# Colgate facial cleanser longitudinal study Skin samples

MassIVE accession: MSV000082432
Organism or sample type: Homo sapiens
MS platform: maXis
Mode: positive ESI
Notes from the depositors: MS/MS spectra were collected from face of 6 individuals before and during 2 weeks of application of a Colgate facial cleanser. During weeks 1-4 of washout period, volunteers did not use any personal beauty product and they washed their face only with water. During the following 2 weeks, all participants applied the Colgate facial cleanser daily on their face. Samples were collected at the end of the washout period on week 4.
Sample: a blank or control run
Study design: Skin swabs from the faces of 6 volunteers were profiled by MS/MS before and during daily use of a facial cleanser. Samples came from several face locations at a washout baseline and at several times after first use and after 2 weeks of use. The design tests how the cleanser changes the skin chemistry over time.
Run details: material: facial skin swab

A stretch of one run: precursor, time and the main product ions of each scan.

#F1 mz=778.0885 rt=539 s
[87.042, 23]
[157.120, 12]
[175.133, 11]
[227.927, 14]
[229.141, 11]
[249.981, 10]
[287.690, 11]
[337.946, 12]
[341.178, 10]
[355.061, 10]
[355.959, 12]
[359.026, 14]
[360.018, 9]
[374.081, 11]
[430.961, 9]
[449.954, 10]
[459.998, 16]
[534.347, 9]
[561.970, 11]
[579.982, 12]
[693.990, 100]
[736.031, 22]

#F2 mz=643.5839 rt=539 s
[98.981, 12]
[109.098, 9]
[139.021, 6]
[171.012, 26]
[172.011, 8]
[193.070, 9]
[233.175, 15]
[257.124, 12]
[317.705, 4]
[337.100, 8]
[343.312, 6]
[347.299, 11]
[374.303, 6]
[389.278, 4]
[391.307, 47]
[392.315, 21]
[393.304, 8]
[408.297, 10]
[418.994, 9]
[531.180, 8]
[601.522, 10]
[643.589, 100]

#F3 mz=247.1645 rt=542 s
[124.091, 100]
[206.145, 89]

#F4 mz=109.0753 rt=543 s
[98.949, 30]
[109.074, 100]

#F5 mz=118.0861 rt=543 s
[89.074, 19]
[118.087, 100]

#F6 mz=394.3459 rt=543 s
[134.109, 11]
[152.085, 10]
[251.162, 6]
[255.119, 7]
[285.264, 3]
[319.858, 7]
[322.248, 4]
[376.084, 3]
[394.344, 100]

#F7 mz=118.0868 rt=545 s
[117.107, 7]
[118.087, 100]

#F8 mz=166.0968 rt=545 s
[124.091, 20]
[166.100, 100]

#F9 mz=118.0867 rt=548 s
[100.072, 19]
[118.084, 100]

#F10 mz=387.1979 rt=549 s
[115.082, 50]
[152.077, 11]
[249.977, 26]
[256.124, 19]
[257.019, 19]
[318.659, 19]
[339.331, 37]
[357.316, 19]
[385.257, 100]
[385.293, 38]

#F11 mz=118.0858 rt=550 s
[75.021, 6]
[94.489, 6]
[103.554, 6]
[118.085, 100]

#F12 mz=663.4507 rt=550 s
[171.009, 6]
[235.176, 3]
[251.044, 8]
[279.121, 3]
[301.032, 4]
[327.073, 21]
[328.072, 8]
[383.134, 29]
[384.138, 8]
[439.199, 31]
[440.203, 7]
[441.217, 3]
[495.258, 68]
[496.261, 22]
[551.324, 49]
[552.324, 12]
[553.333, 9]
[607.389, 30]
[608.386, 5]
[609.388, 5]
[643.574, 5]
[663.445, 100]

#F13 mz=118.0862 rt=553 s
[118.070, 32]
[118.087, 100]

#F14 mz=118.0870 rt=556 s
[93.169, 4]
[98.945, 11]
[118.086, 100]

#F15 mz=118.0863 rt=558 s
[118.086, 100]
[118.121, 10]

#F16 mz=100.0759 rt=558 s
[100.077, 100]

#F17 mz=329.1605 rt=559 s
[125.086, 26]
[137.091, 25]
[174.080, 34]
[218.127, 10]
[228.109, 29]
[255.130, 19]
[271.276, 7]
[307.210, 21]
[329.156, 100]

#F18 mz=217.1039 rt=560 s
[173.058, 23]
[176.091, 20]
[217.105, 100]

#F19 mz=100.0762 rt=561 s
[99.102, 19]
[100.076, 100]
[100.113, 43]

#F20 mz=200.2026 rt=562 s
[183.106, 21]
[200.205, 100]

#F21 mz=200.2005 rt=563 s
[156.980, 15]
[200.201, 100]

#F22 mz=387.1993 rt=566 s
[101.061, 23]
[125.102, 33]
[146.093, 20]
[151.072, 27]
[157.111, 20]
[169.087, 24]
[222.776, 8]
[251.122, 18]
[253.136, 24]
[299.060, 14]
[299.130, 5]
[302.001, 15]
[312.205, 6]
[341.200, 21]
[354.179, 19]
[370.163, 21]
[387.198, 100]

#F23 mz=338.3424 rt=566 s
[114.091, 77]
[183.167, 60]
[185.930, 24]
[211.178, 51]
[254.245, 100]
[279.206, 51]
[284.195, 99]
[291.203, 76]
[322.290, 46]

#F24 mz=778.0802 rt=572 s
[127.041, 17]
[157.126, 19]
[228.934, 17]
[243.940, 12]
[256.161, 14]
[316.917, 10]
[316.978, 10]
[355.059, 10]
[433.268, 11]
[470.952, 14]
[501.014, 10]
[522.501, 13]
[546.947, 10]
[551.347, 9]
[561.964, 20]
[562.000, 17]
[693.998, 100]
[694.966, 9]
[695.009, 10]
[736.041, 43]
[737.027, 17]
[778.078, 36]

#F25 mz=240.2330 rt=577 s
[95.088, 96]
[223.097, 100]

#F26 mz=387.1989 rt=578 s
[118.093, 13]
[127.071, 12]
[154.001, 10]
[170.122, 14]
[197.117, 12]
[225.045, 11]
[261.204, 12]
[284.024, 12]
[288.866, 4]
[326.994, 18]
[341.191, 9]
[385.249, 21]
[385.291, 10]
[385.334, 14]
[387.198, 100]

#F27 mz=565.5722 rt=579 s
[216.191, 3]
[281.295, 16]
[282.278, 100]
[283.273, 6]
[284.283, 7]
[287.140, 5]
[293.093, 7]
[299.304, 27]
[309.330, 26]
[310.311, 93]
[327.337, 20]
[328.342, 12]
[334.254, 4]
[501.297, 2]
[522.663, 4]
[522.985, 1]
[527.032, 5]
[547.566, 7]
[562.325, 7]
[563.975, 5]
[565.573, 95]

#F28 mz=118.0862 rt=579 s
[82.288, 4]
[118.086, 100]

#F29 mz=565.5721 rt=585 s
[113.061, 10]
[238.161, 2]
[281.288, 31]
[282.279, 88]
[283.281, 19]
[299.302, 34]
[309.326, 22]
[310.310, 100]
[311.310, 14]
[327.338, 41]
[352.152, 6]
[458.000, 4]
[469.233, 8]
[475.202, 7]
[493.338, 7]
[507.179, 6]
[548.278, 8]
[563.330, 7]
[563.376, 4]
[565.567, 94]

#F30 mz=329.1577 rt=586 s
[119.049, 15]
[127.045, 3]
[133.102, 17]
[153.076, 15]
[163.153, 15]
[251.152, 22]
[270.127, 12]
[329.158, 100]

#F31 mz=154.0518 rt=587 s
[136.037, 13]
[136.106, 11]
[154.050, 100]

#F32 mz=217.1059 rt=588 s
[216.218, 18]
[217.068, 15]
[217.105, 100]
[217.130, 15]

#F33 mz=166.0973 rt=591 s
[149.055, 20]
[166.096, 100]

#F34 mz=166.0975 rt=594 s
[165.101, 35]
[166.101, 100]
[166.233, 7]

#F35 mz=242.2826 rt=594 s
[135.110, 15]
[183.173, 17]
[242.286, 100]

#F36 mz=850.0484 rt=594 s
[101.095, 11]
[124.084, 11]
[129.992, 14]
[299.929, 9]
[379.318, 5]
[407.829, 7]
[409.766, 9]
[431.939, 18]
[454.929, 9]
[471.961, 22]
[543.955, 20]
[675.964, 14]
[676.980, 11]
[747.508, 5]
[765.925, 14]
[801.459, 4]
[806.550, 7]
[808.012, 100]
[808.637, 5]
[809.016, 35]
[845.976, 4]
[850.038, 36]

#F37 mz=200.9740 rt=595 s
[132.958, 15]
[139.974, 17]
[150.978, 17]
[156.975, 15]
[159.948, 18]
[160.083, 12]
[177.953, 14]
[182.966, 19]
[191.004, 9]
[200.974, 100]

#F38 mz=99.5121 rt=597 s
[76.932, 41]
[88.002, 76]
[93.952, 74]
[97.009, 100]
[98.012, 75]

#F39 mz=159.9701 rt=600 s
[84.935, 7]
[97.969, 56]
[100.932, 8]
[107.949, 8]
[113.967, 55]
[115.977, 12]
[126.974, 9]
[131.976, 23]
[132.974, 9]
[133.989, 8]
[134.006, 6]
[134.987, 10]
[135.963, 14]
[141.958, 13]
[142.870, 5]
[149.980, 8]
[154.988, 8]
[159.967, 100]

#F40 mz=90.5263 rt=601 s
[78.499, 74]
[79.018, 100]
[87.004, 74]
[87.506, 54]
[88.023, 74]
[88.522, 74]
